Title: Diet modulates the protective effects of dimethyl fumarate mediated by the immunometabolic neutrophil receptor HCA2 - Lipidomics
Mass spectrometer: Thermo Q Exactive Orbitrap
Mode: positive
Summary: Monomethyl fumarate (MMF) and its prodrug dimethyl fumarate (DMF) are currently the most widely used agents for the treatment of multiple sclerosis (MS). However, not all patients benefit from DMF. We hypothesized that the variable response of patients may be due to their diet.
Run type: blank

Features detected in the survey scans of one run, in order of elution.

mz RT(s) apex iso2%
595.901 1866 1.9e4 -
879.740 1866 1.9e4 -
472.901 1866 1.9e4 -
385.178 1866 1.6e4 -
1077.793 1866 1.5e4 -
860.897 1867 2.0e4 -
567.552 1867 2.0e4 -
545.869 1867 1.8e4 -
853.726 1867 1.6e4 -
259.090 1867 1.4e4 -
579.579 1868 2.1e4 -
563.820 1868 1.7e4 -
829.855 1870 2.1e4 -
1052.768 1870 1.8e4 -
483.478 1871 2.5e4 -
1131.765 1871 1.8e4 -
1111.783 1871 1.6e4 -
1410.768 1871 1.6e4 -
477.859 1871 1.5e4 -
1314.752 1872 2.7e4 -
1116.772 1872 2.4e4 -
919.816 1872 2.2e4 -
935.862 1872 2.2e4 -
1098.804 1872 1.7e4 -
723.888 1872 1.5e4 -
1193.786 1874 3.1e4 -
1155.811 1874 2.9e4 -
1198.772 1874 2.4e4 -
881.834 1874 2.1e4 -
504.885 1874 2.1e4 -
1223.797 1874 1.9e4 -
721.651 1874 1.7e4 -
791.874 1874 1.7e4 -
709.873 1875 2.6e4 -
539.521 1875 2.5e4 -
482.405 1875 2.3e4 -
1277.770 1875 2.3e4 -
1207.802 1875 2.2e4 -
825.694 1875 2.1e4 -
572.873 1875 2.0e4 -
758.868 1875 2.0e4 -
1252.749 1875 1.7e4 -
582.497 1875 1.7e4 -
1329.761 1875 1.7e4 -
968.853 1877 2.5e4 -
621.600 1877 2.5e4 -
675.878 1877 2.3e4 -
932.794 1877 2.2e4 -
1063.779 1877 2.1e4 -
818.782 1877 2.0e4 -
1036.763 1877 2.0e4 -
540.447 1877 1.9e4 -
867.877 1878 2.8e4 -
1318.736 1878 2.3e4 -
371.315 1878 2.2e4 -
544.889 1880 2.6e4 -
660.616 1880 1.9e4 -
884.826 1880 1.7e4 -
259.090 1880 1.5e4 -
859.817 1881 2.1e4 -
832.241 1881 1.7e4 -
1264.765 1882 3.1e4 -
1030.816 1882 2.4e4 -
569.978 1882 2.4e4 -
493.910 1882 2.2e4 -
761.095 1882 2.2e4 -
509.957 1882 2.1e4 -
649.872 1882 2.1e4 -
1139.818 1884 2.3e4 -
589.535 1884 2.3e4 -
567.553 1884 2.3e4 -
1195.769 1884 2.1e4 -
966.831 1884 1.8e4 -
632.652 1884 1.6e4 -
833.870 1885 1.8e4 -
656.583 1886 1.8e4 -
502.971 1888 2.5e4 -
978.883 1888 2.4e4 -
441.297 1888 2.2e4 -
1198.779 1888 2.1e4 -
824.768 1888 1.6e4 -
878.817 1889 2.3e4 -
922.839 1889 2.0e4 -
853.726 1889 1.9e4 -
507.926 1889 1.8e4 -
1213.772 1889 1.7e4 -
385.178 1889 1.7e4 -
1155.810 1890 2.7e4 -
1032.857 1890 2.5e4 -
1033.046 1890 2.2e4 -
1049.762 1890 2.0e4 -
466.470 1890 1.9e4 -
1278.777 1891 2.1e4 -
1223.799 1891 2.0e4 -
1046.872 1891 1.8e4 -
850.788 1893 1.9e4 -
1009.810 1893 1.8e4 -
968.771 1893 1.8e4 -
1038.755 1893 1.7e4 -
675.878 1894 2.7e4 -
913.829 1894 2.5e4 -
1071.833 1894 2.4e4 -
1210.791 1894 2.3e4 -
1030.820 1894 2.2e4 -
600.468 1896 2.6e4 -
424.363 1896 2.0e4 -
832.241 1896 1.7e4 -
1063.778 1897 2.2e4 -
608.394 1897 2.2e4 -
323.951 1897 2.2e4 -
649.631 1897 2.0e4 -
607.610 1897 2.0e4 -
579.578 1897 1.8e4 -
504.885 1897 1.7e4 -
399.347 1897 1.5e4 -
858.839 1899 2.4e4 -
572.873 1899 2.3e4 -
952.812 1899 2.2e4 -
758.868 1899 1.7e4 -
717.859 1899 1.5e4 -
1396.753 1900 2.7e4 -
666.684 1900 2.1e4 -
508.866 1900 1.8e4 -
567.870 1900 1.7e4 -
371.315 1900 1.6e4 -
481.853 1901 2.8e4 -
558.903 1901 2.2e4 -
879.741 1901 1.8e4 -
722.505 1903 2.0e4 -
743.707 1903 1.9e4 -
516.904 1903 1.9e4 -
551.547 1904 2.3e4 -
1410.765 1904 1.5e4 -
424.363 1905 2.1e4 -
496.907 1905 1.9e4 -
584.473 1905 1.7e4 -
894.902 1905 1.6e4 -
978.884 1907 2.3e4 -
494.851 1907 2.0e4 -
734.757 1907 1.7e4 -
853.726 1907 1.7e4 -
494.502 1908 2.1e4 -
582.496 1908 1.9e4 -
651.667 1908 1.8e4 -
924.770 1908 1.7e4 -
537.952 1908 1.6e4 -
1022.824 1909 3.1e4 -
1111.785 1909 2.4e4 -
557.807 1909 2.1e4 -
301.141 1909 2.0e4 -
873.839 1909 1.8e4 -
855.740 1909 1.7e4 -
279.231 1909 1.6e4 -
526.528 1911 2.6e4 -
791.827 1911 1.9e4 -
477.858 1911 1.9e4 -
619.621 1911 1.5e4 -
357.147 1912 2.3e4 -
1034.770 1912 2.2e4 -
1101.032 1912 2.0e4 -
829.855 1912 1.9e4 -
802.827 1912 1.8e4 -
922.839 1912 1.8e4 -
1116.772 1913 2.7e4 -
915.827 1913 2.2e4 -
878.818 1913 2.1e4 -
825.869 1913 1.8e4 -
509.957 1913 1.7e4 -
666.684 1914 2.1e4 -
538.507 1914 2.1e4 -
635.856 1914 1.6e4 -
649.872 1914 1.4e4 -
938.843 1916 2.5e4 -
833.869 1916 2.1e4 -
507.515 1916 1.7e4 -
761.095 1916 1.6e4 -
1155.814 1917 2.2e4 -
900.866 1917 2.1e4 -
772.847 1917 1.7e4 -
1247.756 1917 1.6e4 -
811.853 1919 2.2e4 -
1142.805 1920 2.2e4 -
1003.842 1920 2.2e4 -
1043.802 1920 2.0e4 -
693.107 1921 2.3e4 -
822.754 1921 2.2e4 -
540.447 1921 2.0e4 -
638.559 1921 1.9e4 -
709.872 1923 2.6e4 -
510.923 1923 2.4e4 -
1030.817 1923 2.3e4 -
975.820 1923 2.0e4 -
1314.749 1924 2.3e4 -
1139.819 1924 2.3e4 -
935.864 1924 2.2e4 -
994.814 1924 2.2e4 -
1016.803 1924 2.1e4 -
829.082 1924 2.0e4 -
394.347 1924 2.0e4 -
371.315 1924 1.7e4 -
894.901 1924 1.6e4 -
570.959 1924 1.6e4 -
1087.016 1926 2.2e4 -
1207.800 1926 2.1e4 -
859.817 1926 2.0e4 -
582.496 1926 1.7e4 -
279.231 1926 1.5e4 -
734.757 1926 1.4e4 -
481.853 1927 2.9e4 -
431.917 1927 2.4e4 -
508.867 1927 2.4e4 -
569.978 1927 2.1e4 -
407.045 1927 2.1e4 -
825.694 1927 1.9e4 -
681.484 1927 1.9e4 -
628.375 1927 1.8e4 -
490.870 1927 1.8e4 -
853.725 1927 1.7e4 -
941.821 1927 1.6e4 -
900.799 1928 2.8e4 -
816.840 1928 1.9e4 -
441.297 1930 2.1e4 -
675.878 1930 2.1e4 -
309.972 1930 2.1e4 -
727.861 1930 2.1e4 -
563.820 1930 1.7e4 -
880.827 1931 2.5e4 -
1195.767 1931 2.4e4 -
777.860 1931 2.4e4 -
507.926 1932 2.1e4 -
651.667 1932 1.9e4 -
496.908 1932 1.7e4 -
924.771 1934 2.5e4 -
1318.737 1934 2.4e4 -
850.787 1934 2.2e4 -
482.405 1934 2.0e4 -
595.901 1934 1.9e4 -
493.910 1934 1.8e4 -
366.373 1934 1.6e4 -
656.582 1934 1.5e4 -
591.887 1934 1.4e4 -
1130.788 1935 2.4e4 -
860.898 1935 2.0e4 -
545.869 1935 2.0e4 -
1020.798 1935 1.8e4 -
919.814 1936 2.3e4 -
1101.033 1936 2.0e4 -
1036.762 1936 1.8e4 -
789.749 1938 2.5e4 -
357.147 1938 2.0e4 -
721.650 1938 1.9e4 -
644.495 1938 1.9e4 -
1046.871 1938 1.8e4 -
625.120 1938 1.4e4 -
1062.799 1939 2.7e4 -
994.815 1939 2.4e4 -
323.951 1939 2.0e4 -
762.721 1939 1.9e4 -
1033.045 1940 2.1e4 -
513.843 1940 1.9e4 -
526.432 1942 2.7e4 -
1098.806 1942 1.8e4 -
734.757 1942 1.8e4 -
1142.802 1943 2.4e4 -
845.804 1943 1.8e4 -
551.328 1943 1.8e4 -
679.899 1943 1.7e4 -
507.514 1943 1.6e4 -
604.554 1944 2.7e4 -
975.819 1944 2.5e4 -
496.907 1944 2.4e4 -
469.329 1944 2.0e4 -
523.864 1944 1.9e4 -
743.707 1944 1.8e4 -
394.347 1944 1.6e4 -
1277.770 1946 2.4e4 -
1193.785 1947 3.3e4 -
407.045 1947 2.5e4 -
558.903 1947 2.4e4 -
635.857 1947 2.0e4 -
628.374 1947 1.6e4 -
462.503 1947 1.6e4 -
535.527 1948 3.4e4 -
995.792 1948 2.2e4 -
589.535 1948 2.1e4 -
824.768 1948 1.9e4 -
537.952 1948 1.6e4 -
385.346 1948 1.6e4 -
907.834 1950 2.3e4 -
694.715 1950 1.8e4 -
874.784 1950 1.8e4 -
913.828 1950 1.7e4 -
614.484 1951 1.9e4 -
607.610 1951 1.8e4 -
371.315 1951 1.7e4 -
879.741 1951 1.4e4 -
539.521 1952 2.6e4 -
932.794 1952 2.5e4 -
822.754 1952 2.4e4 -
859.816 1952 2.1e4 -
1184.760 1952 2.1e4 -
441.297 1952 2.1e4 -
570.959 1952 1.9e4 -
743.866 1954 2.9e4 -
924.771 1954 2.7e4 -
978.883 1954 2.4e4 -
919.816 1954 2.2e4 -
734.690 1954 2.1e4 -
774.797 1954 2.1e4 -
867.877 1954 2.1e4 -
1207.803 1954 1.9e4 -
533.473 1955 2.6e4 -
709.873 1955 2.4e4 -
1003.845 1955 2.4e4 -
572.873 1955 2.3e4 -
600.468 1955 2.3e4 -
1329.758 1955 2.2e4 -
1046.872 1955 2.1e4 -
632.652 1955 1.9e4 -
399.325 1955 1.8e4 -
1332.747 1955 1.7e4 -
617.566 1956 1.9e4 -
690.879 1956 1.8e4 -
567.552 1956 1.8e4 -
540.447 1956 1.7e4 -
901.805 1956 1.7e4 -
1077.795 1956 1.6e4 -
477.858 1956 1.6e4 -
1139.815 1958 3.3e4 -
961.844 1958 2.1e4 -
791.827 1958 1.9e4 -
1155.809 1958 1.9e4 -
301.141 1958 1.7e4 -
1209.784 1959 2.8e4 -
990.828 1959 2.3e4 -
1071.833 1959 2.2e4 -
694.715 1959 1.8e4 -
825.869 1959 1.6e4 -
472.902 1961 1.6e4 -
424.451 1961 1.6e4 -
774.921 1962 2.3e4 -
679.898 1962 1.9e4 -
825.694 1962 1.6e4 -
827.709 1963 2.0e4 -
509.957 1963 1.9e4 -
1038.753 1963 1.9e4 -
908.862 1965 2.2e4 -
817.780 1965 1.6e4 -
927.804 1966 3.1e4 -
1111.789 1966 2.5e4 -
706.934 1966 2.5e4 -
1058.815 1966 2.3e4 -
743.707 1966 2.0e4 -
483.478 1966 2.0e4 -
1046.873 1966 1.8e4 -
644.494 1966 1.5e4 -
675.878 1967 2.5e4 -
660.616 1967 2.4e4 -
948.811 1967 2.3e4 -
905.834 1967 2.3e4 -
1332.754 1967 2.2e4 -
279.231 1967 2.1e4 -
540.447 1967 1.7e4 -
879.740 1967 1.6e4 -
858.836 1969 2.1e4 -
582.496 1969 2.0e4 -
717.859 1969 2.0e4 -
879.841 1969 1.7e4 -
966.829 1969 1.6e4 -
407.045 1970 2.3e4 -
818.782 1970 1.9e4 -
813.694 1970 1.7e4 -
569.978 1971 2.7e4 -
1057.804 1971 2.7e4 -
513.842 1971 2.6e4 -
734.757 1971 2.0e4 -
832.240 1971 1.8e4 -
569.941 1971 1.7e4 -
301.141 1971 1.7e4 -
1034.815 1971 1.6e4 -
715.676 1973 2.6e4 -
649.872 1973 2.0e4 -
893.856 1973 1.9e4 -
1179.772 1973 1.9e4 -
801.693 1973 1.8e4 -
1098.805 1973 1.8e4 -
855.740 1973 1.6e4 -
340.157 1974 2.1e4 -
607.509 1974 1.4e4 -
1168.747 1975 2.7e4 -
1396.755 1975 2.5e4 -
1036.836 1975 1.7e4 -
535.546 1975 1.5e4 -
757.881 1977 2.5e4 -
394.347 1977 1.7e4 -
845.805 1978 2.3e4 -
624.236 1978 1.7e4 -
1247.750 1979 2.4e4 -
1090.810 1979 2.3e4 -
833.869 1979 2.3e4 -
